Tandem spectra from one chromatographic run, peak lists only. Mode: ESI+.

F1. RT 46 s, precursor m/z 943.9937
intense at m/z 943.9888.
faint at m/z 594.7326, 618.3857, 652.0052, 749.1651, 749.6868, 757.2233, 762.2300, 786.2432, 790.8022, 814.6667, 843.6385, 866.6633, 933.9684.

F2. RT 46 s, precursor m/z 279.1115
intense at m/z 149.0200, 176.9877, 203.0579, 221.0686, 238.0645.
moderate at m/z 153.9548, 164.9269, 178.9952, 179.0231, 185.0594, 205.0920, 217.0711, 235.0331, 239.0679.

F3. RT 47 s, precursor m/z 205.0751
intense at m/z 84.9587, 162.0072, 163.0300, 181.0357.
moderate at m/z 86.9923, 138.9964, 144.0060, 145.0179, 163.0580, 170.0059, 176.0224, 183.0437, 186.0420, 187.0861.

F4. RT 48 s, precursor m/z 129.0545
intense at m/z 129.0525.
moderate at m/z 108.0413.
faint at m/z 92.9500, 112.0415, 113.0615.

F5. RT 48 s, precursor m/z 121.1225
intense at m/z 103.1112, 121.1227.
moderate at m/z 79.0756, 84.9584.
faint at m/z 103.0733.

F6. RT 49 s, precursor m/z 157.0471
intense at m/z 157.0471.
moderate at m/z 84.9550, 97.0121, 102.0912, 106.0019, 134.0623.
faint at m/z 85.0333, 93.0852, 107.0446, 125.0522, 139.1102.

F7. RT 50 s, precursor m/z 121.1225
intense at m/z 103.1121, 121.1238.
moderate at m/z 79.0760, 84.9618.
faint at m/z 102.0598.

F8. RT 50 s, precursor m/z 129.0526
intense at m/z 129.0526.
faint at m/z 86.0958, 116.5440.

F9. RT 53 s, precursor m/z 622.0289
intense at m/z 622.0320.
moderate at m/z 475.9886.
faint at m/z 130.0540, 224.9558, 287.9443, 288.9570, 294.8515, 413.9874, 455.9774, 477.5417, 477.9929, 538.7551, 540.0006, 559.8376.

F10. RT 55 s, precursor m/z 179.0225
intense at m/z 84.9607, 161.0122, 163.0249, 179.0245.
moderate at m/z 97.0056, 107.0741, 108.1210, 139.0214, 139.0641, 142.9936, 154.9654, 161.0598.
faint at m/z 120.9789.

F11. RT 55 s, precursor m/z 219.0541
intense at m/z 161.0157, 179.0226.
moderate at m/z 114.9851, 125.0025, 143.0033, 148.0644, 158.1515, 158.9736, 163.0827, 175.0405, 176.9836, 193.0703, 194.9897, 197.0307.

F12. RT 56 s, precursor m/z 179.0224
intense at m/z 179.0222.
moderate at m/z 108.0375, 118.9474, 138.9888, 143.9976, 161.0103, 162.0137.
faint at m/z 89.0578, 97.0075, 139.0740, 142.9989, 160.9686, 163.0249, 163.1308.

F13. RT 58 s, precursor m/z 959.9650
intense at m/z 959.9682.
moderate at m/z 319.9388, 489.8051, 713.9609, 801.5012.
faint at m/z 777.9932, 807.3065, 854.4557.

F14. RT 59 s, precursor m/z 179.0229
intense at m/z 161.0095, 163.0292, 179.0224.
moderate at m/z 84.9587, 107.0670, 118.9445, 136.9514, 137.0387, 138.9922, 142.9996, 151.0276, 151.0980, 162.0137, 163.0843.

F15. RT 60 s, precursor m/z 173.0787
intense at m/z 95.0844, 155.0685, 173.0781.
moderate at m/z 111.0988, 113.0592, 131.9487.

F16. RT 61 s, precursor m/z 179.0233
intense at m/z 84.9604, 142.9999, 179.0246.
moderate at m/z 97.0072, 118.9364, 137.0759, 139.0544, 154.9643, 161.0111, 161.0961, 163.0241.
faint at m/z 143.9968, 145.0186.

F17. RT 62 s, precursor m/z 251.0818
intense at m/z 163.0281, 181.0374.
moderate at m/z 120.9780, 145.0162, 191.0173, 209.0346.
faint at m/z 125.0039, 131.0015, 166.0635, 175.1357, 180.9984, 193.0819, 199.0471, 202.1278.

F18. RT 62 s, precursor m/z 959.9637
intense at m/z 959.9548.
moderate at m/z 207.0932, 249.1806, 501.9423, 713.9852, 752.7626, 756.7258, 766.6879, 957.9905.
faint at m/z 410.7967, 625.2669, 682.7954, 878.3658.

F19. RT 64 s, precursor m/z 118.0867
intense at m/z 118.0871.
moderate at m/z 99.0447.

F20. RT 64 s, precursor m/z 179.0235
intense at m/z 84.9599, 161.0112, 163.0309, 179.0221.
moderate at m/z 97.0065, 115.0064, 120.9818, 123.0819, 139.0551, 145.0164.

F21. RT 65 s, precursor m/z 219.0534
intense at m/z 84.9600, 161.0129, 179.0250.
moderate at m/z 118.9443, 138.9898, 158.0406, 158.0952, 158.1517, 159.0589, 163.0311, 176.9815, 197.0087.
faint at m/z 116.0740, 194.9877.

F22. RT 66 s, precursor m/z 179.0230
intense at m/z 138.9954, 161.0145, 163.0244, 179.0239.
moderate at m/z 84.9594, 105.0355, 139.0573, 143.0030, 163.0584.
faint at m/z 97.0068, 145.0182.

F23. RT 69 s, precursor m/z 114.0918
intense at m/z 114.0906.
moderate at m/z 114.0630.
faint at m/z 113.7874.

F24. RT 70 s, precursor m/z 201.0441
intense at m/z 159.9715, 161.0703, 179.0181.
moderate at m/z 108.9567, 141.0901, 141.9583, 148.9768, 157.9738, 159.1588, 161.0099, 177.9829, 179.0983, 182.1565.

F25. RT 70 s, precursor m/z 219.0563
intense at m/z 142.9964, 161.0143, 179.0202.
moderate at m/z 84.9573, 154.9654, 172.1203, 176.9861, 177.9840, 178.0072, 178.9998, 179.0452, 179.1008, 197.0081, 202.0358.

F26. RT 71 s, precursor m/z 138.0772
intense at m/z 84.9592, 102.9698, 120.9796.
moderate at m/z 97.0086, 115.0056, 118.9430, 120.0114.

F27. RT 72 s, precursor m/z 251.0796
intense at m/z 84.9602, 163.0281, 181.0390.
moderate at m/z 145.0197, 167.0165, 179.0222, 209.0291.
faint at m/z 137.0985, 147.0474, 175.1370, 191.0273, 193.0055, 194.1022, 205.0785.

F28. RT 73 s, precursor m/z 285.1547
intense at m/z 120.9660, 184.9688, 243.1089, 251.1255.
moderate at m/z 96.9948, 113.0904, 116.9699, 159.0082, 167.0139, 177.9601, 199.0563, 227.0183, 241.1096, 268.2839.

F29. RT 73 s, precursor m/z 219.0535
intense at m/z 90.9470, 118.9439, 161.0148, 176.9845, 179.0212, 193.0663, 197.0292.
moderate at m/z 84.9712, 101.0872, 141.0952, 158.1586, 163.1502, 179.1030, 203.0596.

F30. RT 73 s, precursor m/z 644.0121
intense at m/z 644.0190.
moderate at m/z 232.9470, 282.9206, 292.8989, 334.9951, 364.8987, 368.3922, 472.7488, 519.8533, 521.3889.
faint at m/z 465.3465, 578.8931, 594.7885.

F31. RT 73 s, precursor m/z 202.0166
intense at m/z 84.9603, 135.1430, 177.9758, 179.0217.
moderate at m/z 118.9468, 120.9802, 159.9722, 163.0265, 181.0413, 199.0396.
faint at m/z 143.0886, 155.0798.

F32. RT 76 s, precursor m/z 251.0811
intense at m/z 181.0405.
moderate at m/z 101.0599, 163.0272, 182.0404, 209.0348, 223.0936.
faint at m/z 84.9600, 162.0133, 180.0237, 191.0231, 199.0505, 209.1175, 210.0362, 235.1485.

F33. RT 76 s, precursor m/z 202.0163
intense at m/z 84.9609, 131.9728, 141.0159, 141.0876, 143.9946, 154.9632, 159.9689, 159.9780, 160.9700, 161.0252, 162.0123, 179.0276, 185.1195, 187.0931.

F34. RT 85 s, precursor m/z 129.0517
intense at m/z 129.0533.
faint at m/z 128.0430, 128.1102.

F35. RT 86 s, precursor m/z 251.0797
intense at m/z 181.0384.
moderate at m/z 84.9611, 117.0914, 145.0136, 163.0289, 164.0211, 182.0402, 199.0506, 209.0298, 232.9278.
faint at m/z 130.9686, 168.0290, 180.0280, 181.0987.

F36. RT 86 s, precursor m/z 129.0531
intense at m/z 129.0521.
moderate at m/z 112.0740.

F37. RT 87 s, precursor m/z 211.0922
intense at m/z 126.9994.
moderate at m/z 88.9516, 99.0016, 108.9879, 141.9946, 145.0466, 150.0545, 167.0694, 169.0355, 169.0623, 175.0953, 192.0627, 211.0883.
faint at m/z 193.0024.

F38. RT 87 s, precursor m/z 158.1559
intense at m/z 158.1553.
moderate at m/z 102.9707, 125.0512, 134.0592.
faint at m/z 81.0708, 95.1002, 117.9561.

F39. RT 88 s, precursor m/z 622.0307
intense at m/z 622.0293.
moderate at m/z 540.0073.
faint at m/z 210.9227, 246.9814, 311.9513, 328.8435, 329.9526, 331.9634, 351.8765, 372.9704, 447.8487, 463.8309, 477.9920, 509.7975.

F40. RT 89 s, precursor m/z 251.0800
intense at m/z 163.0252, 181.0398.
moderate at m/z 145.0201, 168.0282, 182.0438, 209.0302.
faint at m/z 120.9814, 161.0121, 169.0576, 180.0607, 186.9946, 191.0205, 197.1159, 223.0852.

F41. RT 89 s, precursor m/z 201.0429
intense at m/z 115.0180, 118.9410, 132.0093, 141.0891, 154.9618, 159.9752, 161.0150, 179.0250, 197.0302.
moderate at m/z 84.9571, 137.9518, 148.8215, 177.0491, 177.9758.

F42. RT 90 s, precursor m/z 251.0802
intense at m/z 163.0284, 181.0398, 209.0338.
moderate at m/z 84.9622, 102.9722, 145.0167, 148.0403, 167.0629, 168.0740, 191.0312, 207.0987, 208.1068.
faint at m/z 220.1228, 223.0785.

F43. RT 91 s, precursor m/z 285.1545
intense at m/z 184.9740, 201.0723, 243.1131.
moderate at m/z 133.0818, 159.0107, 159.0930, 183.0141, 199.0910, 202.9817, 218.9336, 227.0173, 240.0934, 245.1045, 278.7488.

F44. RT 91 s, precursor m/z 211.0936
intense at m/z 126.9969, 145.0071.
moderate at m/z 99.0085, 123.0436, 125.0092, 153.0977, 168.0320, 168.0451, 183.0225.
faint at m/z 109.0292, 115.9986.

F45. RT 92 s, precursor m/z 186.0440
intense at m/z 104.0162, 145.0003, 149.1311, 162.0050, 162.0981, 169.1560.

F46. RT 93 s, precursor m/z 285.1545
intense at m/z 156.9723, 159.0155, 184.9715, 243.1118, 283.1565.
moderate at m/z 97.1042, 185.0327, 185.1294, 197.0625, 199.0227, 200.0660, 201.0639, 202.9790, 225.1591.

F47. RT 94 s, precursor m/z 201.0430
intense at m/z 136.9518, 179.0207.
moderate at m/z 143.0012, 157.0067, 161.0123, 170.9257, 177.9739.
faint at m/z 84.0569, 114.0869.

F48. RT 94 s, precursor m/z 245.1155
intense at m/z 84.9596, 162.0061, 179.0239, 181.0338, 204.0557.
moderate at m/z 125.9858, 143.9960, 163.0269, 164.0074, 184.9694, 187.1493, 203.0430, 221.0105, 221.0588.

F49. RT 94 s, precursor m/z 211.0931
intense at m/z 108.0191, 126.9986, 145.0083, 149.0605, 150.0162, 151.0748, 177.0086, 179.0692, 188.9666.
moderate at m/z 99.0086, 107.9921, 117.0243, 159.0686, 193.1229.

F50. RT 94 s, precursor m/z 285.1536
intense at m/z 159.0125, 184.9698, 197.0332, 201.0680, 227.0163.
moderate at m/z 117.9653, 136.0731, 197.1310, 211.0019, 222.9092, 226.0067, 241.0932, 242.1135, 243.1062.

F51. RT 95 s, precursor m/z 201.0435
intense at m/z 136.9478, 141.0891, 157.9699, 159.9640, 161.0094, 165.1106, 175.9779, 177.9824, 178.9983, 179.0313, 180.0373, 183.1073, 185.1233.
moderate at m/z 102.9703.

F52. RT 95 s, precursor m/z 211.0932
intense at m/z 126.9977.
moderate at m/z 80.9908, 89.0687, 99.0042, 117.0140, 141.9793, 145.0033, 151.0407, 169.0479, 169.0665, 175.0819, 182.0419, 196.9256.
faint at m/z 148.9977.

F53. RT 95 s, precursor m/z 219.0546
intense at m/z 161.0122, 179.0250.
moderate at m/z 116.9432, 126.9890, 143.0007, 151.0377, 153.0457, 154.9610, 158.0678, 158.1549, 161.1327, 183.1090, 195.0007, 196.0002.

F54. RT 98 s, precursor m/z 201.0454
intense at m/z 159.9701, 161.0125, 179.0217.
moderate at m/z 84.9724, 118.9429, 132.9652, 136.9544, 141.0861, 160.0728, 175.9435, 176.9805, 178.9988.
faint at m/z 137.1329, 177.9739.

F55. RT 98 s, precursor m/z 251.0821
intense at m/z 163.0282, 181.0391.
moderate at m/z 84.9593, 167.0544, 179.0248, 181.0157, 182.0412, 190.0475.
faint at m/z 154.9640, 165.0329, 168.0364, 191.0196, 210.0356, 223.0804.

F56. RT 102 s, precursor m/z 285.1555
intense at m/z 184.9717, 241.0939, 243.1054.
moderate at m/z 156.9957, 159.0103, 174.9891, 178.0156, 179.0132, 211.9021, 222.9222, 244.9724, 245.1035, 247.0564, 285.1588.

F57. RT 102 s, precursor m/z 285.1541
intense at m/z 201.0625, 243.1074.
moderate at m/z 116.9706, 159.0166, 160.0158, 184.9698, 197.1241, 199.0315, 202.0578, 212.9261, 241.0966, 242.1187, 267.0813, 283.1719.

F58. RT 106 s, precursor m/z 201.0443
intense at m/z 74.9813, 159.9727, 179.0234, 201.0441.
moderate at m/z 85.9673, 118.9413, 131.9731, 136.9500, 141.9558, 161.0119, 167.0776, 167.1090, 175.9830.
faint at m/z 187.8205.

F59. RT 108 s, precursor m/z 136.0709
intense at m/z 91.0505.

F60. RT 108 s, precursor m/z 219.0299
intense at m/z 161.0154, 179.0228.
moderate at m/z 84.9589, 90.9749, 107.0136, 134.0564, 136.9517, 151.0906, 176.9823, 177.9878, 178.0715, 181.0393, 194.9931, 197.0184.

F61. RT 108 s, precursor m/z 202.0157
intense at m/z 151.0475, 179.0240.
moderate at m/z 84.9635, 87.0314, 90.9450, 113.9621, 120.9810, 136.9494, 158.0050, 159.9667, 163.0241, 167.1044, 177.9763, 178.9975.

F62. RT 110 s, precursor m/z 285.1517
intense at m/z 104.0857, 166.9597, 185.0348, 199.0457, 201.0634, 243.1064.
moderate at m/z 157.0052, 158.0912, 170.9443, 211.1149, 216.0551, 225.9397, 241.0836, 244.0901.

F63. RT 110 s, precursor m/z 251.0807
intense at m/z 181.0393, 191.0201.
moderate at m/z 84.9592, 122.0595, 125.0083, 145.0195, 163.0261, 165.0603, 181.0697, 189.0939, 209.0372, 211.0087, 224.9527, 232.2060.

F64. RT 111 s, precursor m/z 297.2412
intense at m/z 152.9544, 224.9480, 268.1319, 295.1853, 297.2413.
moderate at m/z 168.0000, 179.0224, 182.9529, 199.1118, 208.1766, 210.9487, 254.0627, 273.0296, 295.2559.

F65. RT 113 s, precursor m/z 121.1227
intense at m/z 79.0744, 103.1124, 121.1238.
moderate at m/z 84.9607.
faint at m/z 79.0989.

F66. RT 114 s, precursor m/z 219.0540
intense at m/z 143.0023, 161.0096, 179.0250, 194.9961.
moderate at m/z 107.9825, 118.9470, 136.9577, 156.1437, 158.0841, 158.9673, 176.9830, 181.0409, 183.1062, 194.0741.

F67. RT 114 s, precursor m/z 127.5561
intense at m/z 81.0691.
moderate at m/z 77.7926.

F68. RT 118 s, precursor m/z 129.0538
intense at m/z 129.0517.
moderate at m/z 111.0446, 113.0567.

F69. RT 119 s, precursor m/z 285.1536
intense at m/z 159.0063, 184.9691, 201.0604, 202.0623, 243.1064.
moderate at m/z 182.0326, 187.1095, 195.1099, 199.0942, 212.9220, 242.0664, 242.1031, 249.1555, 283.2701.

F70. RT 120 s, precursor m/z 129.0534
intense at m/z 129.0513.
faint at m/z 95.0862.

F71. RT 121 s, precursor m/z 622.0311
intense at m/z 622.0280.
moderate at m/z 290.9262.
faint at m/z 245.9406, 248.9753, 309.9531, 314.8491, 332.9504, 350.9504, 394.0406, 424.4836, 456.0018, 483.3396, 487.7768, 539.9977.

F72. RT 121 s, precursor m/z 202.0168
intense at m/z 159.9704, 160.9641, 160.9885, 161.0102, 173.8570, 176.0214, 179.0236, 184.0337.
moderate at m/z 114.9549, 120.9803, 141.9621, 158.0128, 181.0301, 197.0115.

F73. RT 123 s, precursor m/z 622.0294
intense at m/z 622.0331.
moderate at m/z 311.9483.
faint at m/z 184.9781, 227.9218, 229.9158, 232.1283, 232.9257, 270.9206, 393.9751, 394.8301, 413.9736, 433.8972, 475.9907, 540.0074.

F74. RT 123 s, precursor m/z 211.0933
intense at m/z 99.0021, 106.9905, 108.9890, 126.9971, 145.0043, 148.0654, 181.0442, 211.0904.
moderate at m/z 150.0162, 168.0316, 183.1497, 207.0548.

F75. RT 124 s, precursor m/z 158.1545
intense at m/z 158.1537.
moderate at m/z 96.0341, 107.0423, 116.0471, 118.0328.
faint at m/z 101.0594, 102.0908, 108.0414, 116.0096, 116.0685, 125.0584, 133.0997, 139.1190, 151.0280.

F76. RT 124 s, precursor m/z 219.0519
intense at m/z 161.0105, 179.0211.
moderate at m/z 112.9760, 120.1528, 143.0012, 146.9716, 147.1135, 156.0421, 167.0375, 176.9882, 179.1056, 195.0186, 203.0275, 209.0408.

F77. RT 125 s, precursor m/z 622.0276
intense at m/z 622.0287.
moderate at m/z 540.0146.
faint at m/z 247.9360, 289.9471, 290.9416, 312.9297, 351.9563, 352.0208, 393.9658, 413.9694, 476.0180, 477.9644, 513.9987, 558.0221.

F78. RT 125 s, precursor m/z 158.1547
intense at m/z 158.1534.
moderate at m/z 102.0963, 111.1168, 116.0033, 116.0476, 116.9936, 139.1140.

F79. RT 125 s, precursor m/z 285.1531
intense at m/z 116.9667, 156.9972, 169.0197, 184.9692, 201.0668, 241.1048, 243.1062, 247.0009, 283.1494.
moderate at m/z 142.9837, 202.9793, 205.0434, 241.1479, 267.1535.

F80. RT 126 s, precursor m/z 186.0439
intense at m/z 125.9951, 140.1143, 149.1306, 163.0485, 167.1528, 168.1064, 169.1193.
moderate at m/z 162.0161, 167.1101.

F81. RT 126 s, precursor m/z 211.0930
intense at m/z 126.9970, 168.0308, 211.0924.
moderate at m/z 99.0037, 119.0466, 126.0428, 135.0636, 145.0035, 145.0304, 151.0751, 169.0439, 170.0353, 175.1006, 193.0436.

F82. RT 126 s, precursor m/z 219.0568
intense at m/z 176.9833, 179.0253.
moderate at m/z 138.9855, 143.0242, 155.9922, 158.0540, 158.9753, 161.0128, 167.0012, 173.0481, 181.0535, 184.9626, 197.0121, 200.9278.

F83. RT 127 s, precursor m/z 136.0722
intense at m/z 136.0719.
moderate at m/z 93.0378, 105.0272, 125.0548.
faint at m/z 118.9375, 119.0391.

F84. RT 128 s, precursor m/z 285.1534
intense at m/z 116.9682, 184.9719, 201.0600, 225.1974, 241.0922, 243.1063, 244.1106, 285.1545.
moderate at m/z 85.1190, 129.0423, 202.9836, 225.1090, 249.1809, 267.2618.

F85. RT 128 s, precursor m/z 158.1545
intense at m/z 158.1529.
moderate at m/z 102.0940.
faint at m/z 90.9853, 96.0881.

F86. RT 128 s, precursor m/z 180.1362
intense at m/z 84.9601, 97.0065, 99.0337, 102.9700, 120.9830, 138.9907, 139.0526, 145.0192, 148.0715, 163.0295.
moderate at m/z 89.0575, 121.1239, 135.0292, 157.0775.

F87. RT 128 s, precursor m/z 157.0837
intense at m/z 96.9960, 100.0723, 105.0440, 116.0445, 117.0579, 125.0512, 139.1105, 157.0858.
moderate at m/z 97.0641, 121.1001, 133.0157.
faint at m/z 115.0381.

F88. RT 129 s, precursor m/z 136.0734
intense at m/z 136.0720.
moderate at m/z 91.0561, 105.0369.

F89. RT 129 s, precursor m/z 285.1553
intense at m/z 95.0839, 117.9646, 134.9790, 149.0959, 158.0135, 184.9704, 201.0605, 227.0145, 241.0921, 243.1052, 245.0545, 267.2747, 283.0864, 285.1575.

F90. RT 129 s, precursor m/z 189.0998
intense at m/z 96.0975, 116.9654, 128.0311, 134.0038, 153.1253, 155.1175, 155.1389, 157.0452, 157.0696, 162.0045, 168.0828, 170.9593.

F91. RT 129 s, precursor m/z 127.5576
intense at m/z 99.0019, 101.0447, 105.5409, 109.0528.

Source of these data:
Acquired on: maXis
Run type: blank
Method: C18 reverse phase, ESI positive, maXis
Title: Shiseido skin samples
Keywords: skin, beauty products
Accession: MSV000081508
